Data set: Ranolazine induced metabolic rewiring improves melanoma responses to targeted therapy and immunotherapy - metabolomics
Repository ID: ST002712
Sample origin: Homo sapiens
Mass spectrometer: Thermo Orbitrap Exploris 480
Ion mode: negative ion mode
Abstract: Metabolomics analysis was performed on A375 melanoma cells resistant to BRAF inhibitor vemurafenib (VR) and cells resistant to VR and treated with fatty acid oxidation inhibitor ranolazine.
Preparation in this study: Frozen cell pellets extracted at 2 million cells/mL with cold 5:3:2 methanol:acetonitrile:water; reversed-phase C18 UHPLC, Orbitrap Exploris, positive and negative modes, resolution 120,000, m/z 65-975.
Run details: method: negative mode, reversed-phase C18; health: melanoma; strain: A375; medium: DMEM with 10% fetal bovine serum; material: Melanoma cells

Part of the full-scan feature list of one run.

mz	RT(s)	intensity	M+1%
298.156	145	1.2e5	-
367.285	145	1.0e5	-
381.260	145	1.0e5	-
95.392	145	7.6e4	-
115.051	145	6.7e4	-
325.178	145	5.2e4	-
279.127	145	5.2e4	-
641.591	145	1.2e5	-
487.419	145	9.9e4	-
259.013	145	6.7e4	-
312.299	145	7.3e4	-
281.249	145	7.2e4	-
259.119	145	5.9e4	-
125.900	145	5.7e4	-
98.283	145	3.4e5	-
342.178	145	3.4e5	-
795.518	145	3.1e5	55
315.254	145	2.7e5	-
297.280	145	1.5e5	-
832.510	145	9.2e4	-
345.168	145	8.1e4	-
200.986	145	6.9e4	-
889.579	145	6.8e4	-
98.394	145	6.8e4	-
951.522	145	6.0e4	-
882.523	145	5.5e4	-
598.370	145	5.4e4	-
589.469	145	5.3e4	-
434.276	146	1.5e5	-
647.466	146	6.6e4	-
285.207	146	5.9e4	-
535.274	146	5.6e4	-
241.072	146	5.0e4	-
407.257	146	5.2e5	17
401.141	146	1.5e5	-
299.223	146	1.4e5	-
887.545	146	9.2e4	-
536.406	146	7.3e4	-
389.341	146	6.2e4	-
369.259	146	6.0e4	-
